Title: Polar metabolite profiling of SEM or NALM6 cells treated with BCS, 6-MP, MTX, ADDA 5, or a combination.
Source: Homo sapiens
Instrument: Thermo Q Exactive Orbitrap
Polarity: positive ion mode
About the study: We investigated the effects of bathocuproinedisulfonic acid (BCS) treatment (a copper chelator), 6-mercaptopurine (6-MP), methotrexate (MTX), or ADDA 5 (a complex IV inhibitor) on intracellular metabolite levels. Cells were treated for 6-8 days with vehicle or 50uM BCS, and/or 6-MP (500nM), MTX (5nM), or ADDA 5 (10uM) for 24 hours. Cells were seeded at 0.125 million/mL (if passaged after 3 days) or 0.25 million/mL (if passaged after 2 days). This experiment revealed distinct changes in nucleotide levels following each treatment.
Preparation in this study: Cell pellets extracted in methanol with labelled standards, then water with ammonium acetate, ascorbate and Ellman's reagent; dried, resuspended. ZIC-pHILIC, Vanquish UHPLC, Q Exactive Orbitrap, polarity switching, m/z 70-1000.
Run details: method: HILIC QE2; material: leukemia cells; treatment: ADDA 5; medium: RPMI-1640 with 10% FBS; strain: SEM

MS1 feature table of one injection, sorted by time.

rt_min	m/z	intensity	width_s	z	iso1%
11.18	97.028	2.2e5	12	-	-
11.18	546.999	2.1e5	16	-	-
11.20	333.092	1.2e6	13	1	14
11.20	291.129	5.6e5	13	-	-
11.20	589.043	2.1e5	21	-	-
11.20	376.086	1.8e5	35	-	-
11.20	268.066	1.7e5	16	-	-
11.20	579.130	1.4e5	18	-	-
11.20	304.077	1.4e5	18	-	-
11.20	246.985	1.4e5	28	-	-
11.20	476.100	1.4e5	10	-	-
11.23	277.066	4.7e5	31	-	-
11.23	207.061	4.1e5	53	-	-
11.23	298.055	1.8e5	15	-	-
11.23	287.039	1.4e5	18	-	-
11.28	317.061	5.2e5	18	-	-
11.28	407.129	2.7e5	21	-	-
11.28	422.092	2.2e5	40	-	-
11.30	335.071	8.8e5	15	1	15
11.30	251.087	5.1e5	21	-	-
11.30	303.047	2.3e5	16	-	-
11.30	442.063	2.3e5	40	-	-
11.30	362.082	2.1e5	28	-	-
11.30	167.154	2.0e5	240	-	-
11.30	438.123	1.4e5	25	-	-
11.30	190.050	1.3e5	479	-	-
11.33	387.064	5.6e5	43	-	-
11.33	280.066	3.8e5	25	-	-
11.33	418.108	1.5e5	27	-	-
11.35	159.040	6.5e5	12	-	-
11.35	206.113	4.8e5	30	-	-
11.35	88.039	3.8e5	15	-	-
11.35	164.055	2.9e5	15	-	-
11.35	155.081	2.8e5	31	-	-
11.35	74.024	1.3e5	10	-	-
11.35	706.014	1.3e5	10	-	-
11.38	359.069	5.3e5	15	1	19
11.38	116.034	2.5e5	12	-	-
11.38	394.108	2.0e5	25	-	-
11.38	744.082	1.6e5	12	-	-
11.40	363.066	3.8e5	19	-	-
11.40	447.018	1.6e5	33	-	-
11.43	211.035	5.3e5	10	-	-
11.43	181.024	5.2e5	12	-	-
11.43	334.087	3.4e5	15	-	-
11.43	308.061	2.5e5	31	-	-
11.43	319.113	1.9e5	13	-	-
11.45	269.038	5.5e5	12	-	-
11.45	391.044	4.2e5	18	-	-
11.45	156.029	1.8e5	33	-	-
11.45	362.118	1.6e5	16	-	-
11.45	382.108	1.6e5	34	-	-
11.45	330.043	1.5e5	16	-	-
11.47	365.069	5.0e5	13	-	-
11.47	375.114	3.0e5	15	-	-
11.47	360.113	3.0e5	13	-	-
11.47	202.035	1.8e5	16	-	-
11.47	243.050	1.5e5	18	-	-
11.50	307.065	2.7e5	13	-	-
11.50	477.099	1.8e5	37	-	-
11.50	355.097	1.5e5	28	-	-
11.50	504.111	1.4e5	22	-	-
11.52	350.155	6.3e5	12	1	12
11.52	631.169	1.6e5	9	-	-
11.55	343.053	2.6e5	12	-	-
11.55	495.109	2.5e5	31	-	-
11.55	287.087	2.3e5	13	-	-
11.55	484.276	1.3e5	16	-	-
11.57	230.027	1.1e6	25	-	-
11.57	242.642	1.0e6	16	2	24
11.57	189.051	7.7e5	31	-	-
11.57	231.061	6.7e5	40	-	-
11.60	147.029	8.4e5	39	-	-
11.60	129.018	3.1e5	39	-	-
11.60	470.114	2.8e5	22	-	-
11.60	183.040	2.7e5	22	-	-
11.60	162.040	2.5e5	64	-	-
11.60	252.993	2.3e5	31	-	-
11.60	404.024	2.3e5	21	-	-
11.62	181.008	4.5e5	24	-	-
11.62	361.087	3.0e5	25	-	-
11.62	246.001	2.5e5	25	-	-
11.62	513.120	1.7e5	45	-	-
11.65	451.119	1.1e6	19	1	17
11.65	334.076	5.8e5	55	1	10
11.65	251.027	2.9e5	16	-	-
11.65	172.024	2.2e5	40	-	-
11.67	253.103	7.9e5	49	-	-
11.67	645.130	2.0e5	15	-	-
11.70	457.072	1.3e5	24	-	-
11.72	469.130	2.2e5	19	-	-
11.72	474.085	2.0e5	18	-	-
11.72	449.122	1.6e5	15	-	-
11.75	377.082	1.3e6	15	1	14
11.75	437.104	2.6e5	22	-	-
11.75	434.092	2.1e5	27	-	-
11.75	407.092	1.4e5	25	-	-
11.75	410.092	1.4e5	24	-	-
11.75	267.118	1.3e5	30	-	-
11.77	260.040	1.5e6	12	1	10
11.77	236.124	1.1e6	22	1	9
11.77	346.087	7.6e5	18	1	13
11.77	275.051	2.3e5	13	-	-
11.80	598.000	3.2e5	24	1	27
11.80	274.066	2.1e5	15	-	-
11.80	537.038	2.0e5	28	-	-
11.80	405.075	2.0e5	21	-	-
11.80	617.822	1.9e5	10	-	-
11.80	211.019	1.6e5	19	-	-
11.82	386.080	6.7e5	13	1	13
11.82	320.108	6.4e5	13	1	12
11.82	383.092	6.4e5	39	1	11
11.82	302.098	5.1e5	12	-	-
11.82	740.009	3.2e5	15	1	40
11.82	174.998	2.5e5	21	-	-
11.82	268.066	1.9e5	22	-	-
11.82	209.055	1.5e5	10	-	-
11.85	319.077	5.7e5	18	1	14
11.85	336.092	2.7e5	19	-	-
11.85	233.027	2.6e5	12	-	-
11.85	360.053	2.5e5	43	-	-
11.85	395.092	1.9e5	34	-	-
11.85	272.087	1.4e5	12	-	-
11.87	338.071	4.9e5	24	-	-
11.87	465.033	3.0e5	12	-	-
11.87	613.157	2.9e5	15	1	32
11.87	269.038	2.8e5	18	-	-
11.87	220.093	2.7e5	15	-	-
11.87	240.050	2.6e5	13	-	-
11.87	301.066	2.2e5	16	-	-
11.87	211.035	1.8e5	21	-	-
11.87	706.368	1.5e5	37	-	-
11.87	187.035	1.3e5	16	-	-
11.90	244.045	8.3e5	13	1	9
11.90	443.051	5.5e5	12	1	29
11.90	319.065	4.0e5	107	-	-
11.90	323.045	3.3e5	10	-	-
11.90	165.051	3.1e5	15	-	-
11.90	226.035	1.9e5	16	-	-
11.90	200.040	1.6e5	12	-	-
11.92	289.066	3.6e5	16	-	-
11.92	618.323	1.4e5	9	-	-
11.95	164.067	1.0e6	15	1	9
11.95	195.025	9.7e5	15	1	10
11.95	348.056	7.3e5	24	1	15
11.95	619.165	5.8e5	13	1	25
11.95	231.097	5.2e5	6	-	-
11.95	249.108	4.4e5	6	-	-
11.95	618.072	3.2e5	27	-	-
11.95	82.014	3.0e5	15	-	-
11.95	156.991	2.5e5	12	-	-
11.95	506.077	2.5e5	13	-	-
11.95	124.041	2.4e5	15	-	-
11.95	259.092	2.1e5	15	-	-
11.95	124.024	1.5e5	13	-	-
11.97	236.051	2.1e5	13	-	-
11.97	706.225	1.5e5	34	-	-
11.97	172.060	1.5e5	19	-	-
12.00	618.197	2.2e5	18	-	-
12.00	265.066	2.1e5	15	-	-
12.02	144.066	8.6e5	36	1	6
12.02	388.048	8.4e5	18	1	15
12.02	344.058	3.0e5	18	-	-
12.02	590.089	1.3e5	15	-	-
12.02	411.124	1.3e5	19	-	-
12.05	126.055	9.4e5	36	1	8
12.05	184.108	3.7e5	105	-	-
12.05	115.039	1.8e5	28	-	-
12.07	165.087	1.6e6	6	-	-
12.07	278.087	1.4e6	6	1	10
12.07	231.097	9.6e5	4	-	-
12.07	277.103	8.8e5	4	-	-
12.07	249.108	8.5e5	4	-	-
12.07	147.076	7.3e5	6	-	-
12.07	321.092	5.6e5	6	-	-
12.07	352.087	5.1e5	76	-	-
12.07	263.087	4.4e5	10	-	-
12.07	176.103	3.5e5	103	-	-
12.07	213.087	3.4e5	6	-	-
12.07	245.077	2.4e5	12	-	-
12.07	337.076	2.3e5	110	-	-
12.07	190.119	1.5e5	52	-	-
12.07	485.124	1.5e5	28	-	-
12.10	467.114	2.7e5	37	1	22
12.12	249.071	2.6e5	10	-	-
12.12	617.947	2.5e5	42	-	-
12.12	603.141	1.9e5	20	1	26
12.15	635.107	1.9e5	21	1	30
12.17	475.082	4.0e5	42	1	19
12.17	364.050	1.3e5	21	-	-
12.20	523.972	3.0e5	18	-	-
12.22	613.124	1.6e6	21	1	29
12.22	506.943	1.5e6	17	1	26
12.22	547.972	1.2e6	15	1	23
12.22	502.002	1.0e6	17	1	12
12.22	444.031	4.8e5	36	1	12
12.22	505.094	1.8e5	23	-	-
12.22	528.926	1.4e5	18	-	-
12.22	97.029	1.4e5	18	-	-
12.25	716.981	1.9e5	17	1	37
